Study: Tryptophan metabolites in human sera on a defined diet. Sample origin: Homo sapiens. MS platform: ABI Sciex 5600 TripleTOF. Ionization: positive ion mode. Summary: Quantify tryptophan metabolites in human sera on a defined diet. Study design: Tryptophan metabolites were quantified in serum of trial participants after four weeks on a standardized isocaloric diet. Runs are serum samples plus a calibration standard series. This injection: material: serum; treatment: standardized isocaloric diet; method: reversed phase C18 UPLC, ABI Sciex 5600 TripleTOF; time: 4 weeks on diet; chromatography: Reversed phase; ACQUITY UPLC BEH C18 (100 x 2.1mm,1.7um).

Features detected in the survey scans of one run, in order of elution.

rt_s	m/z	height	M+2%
660	392.331	2.3e2	-
660	305.191	2.2e2	-
660	227.148	2.1e2	-
660	186.974	2.1e2	-
660	344.279	1.9e2	-
660	69.998	1.8e2	-
660	143.972	1.6e2	-
660	190.952	1.5e2	-
660	399.244	1.2e2	-
660	197.172	1.1e2	-
662	157.979	2.6e2	-
662	221.135	2.3e2	-
662	117.969	1.5e2	-
662	71.934	1.5e2	-
662	199.116	1.5e2	-
662	159.978	1.3e2	-
662	123.063	1.2e2	-
665	228.219	6.4e2	-
665	238.204	4.2e2	-
665	153.141	3.6e2	-
665	293.204	2.8e2	-
665	250.201	2.6e2	-
665	135.128	2.3e2	-
665	404.283	1.7e2	-
665	157.085	1.2e2	-
665	263.153	8.5e1	-
667	249.174	2.3e2	-
669	324.211	5.1e2	-
669	323.218	1.4e2	-
672	109.110	2.2e2	-
672	163.126	1.1e2	-
672	337.234	1.1e2	-
672	316.171	1.1e2	-
672	323.276	1.0e2	-
672	253.133	9.3e1	-
672	104.017	7.8e1	-
672	132.015	7.0e1	-
674	220.134	4.1e2	-
674	385.351	3.3e2	-
674	145.943	2.2e2	-
674	331.303	1.8e2	-
674	271.183	1.8e2	-
674	97.961	1.7e2	-
674	223.118	1.4e2	-
674	321.163	1.3e2	-
674	203.073	1.1e2	-
674	99.977	1.1e2	-
676	213.169	7.7e2	-
676	277.169	6.5e2	-
676	389.294	4.8e2	-
676	237.173	4.6e2	-
676	261.164	3.0e2	-
676	365.232	2.8e2	-
676	373.263	2.4e2	-
676	273.196	2.1e2	-
676	325.236	1.9e2	-
676	207.195	1.8e2	-
676	349.225	1.7e2	-
676	84.003	1.6e2	-
676	380.320	1.3e2	-
676	464.339	1.2e2	-
676	337.198	1.1e2	-
676	209.175	9.7e1	-
676	53.847	8.6e1	-
676	415.308	7.8e1	-
679	225.171	6.3e2	-
679	207.158	4.8e2	-
679	279.123	2.8e2	-
679	251.153	2.6e2	-
679	209.135	2.6e2	-
679	205.106	2.5e2	-
679	426.303	2.3e2	-
679	241.277	2.0e2	-
679	179.159	1.7e2	-
679	309.263	6.5e1	-
681	112.965	7.9e2	-
681	353.232	6.6e2	-
681	149.037	5.6e2	-
681	335.161	5.6e2	-
681	357.230	4.2e2	-
681	313.236	2.7e2	-
681	371.357	2.1e2	-
681	222.171	1.9e2	-
681	220.201	1.8e2	-
681	411.245	1.4e2	-
681	301.179	1.3e2	-
681	72.942	1.3e2	-
681	183.120	1.3e2	-
681	291.189	1.1e2	-
681	251.188	9.5e1	-
681	135.092	9.0e1	-
681	90.514	8.5e1	-
683	276.261	7.2e2	-
683	357.318	6.3e2	-
683	367.338	6.0e2	-
683	416.263	5.4e2	-
683	326.267	5.1e2	-
683	373.312	4.6e2	-
683	221.175	4.6e2	-
683	269.203	4.5e2	-
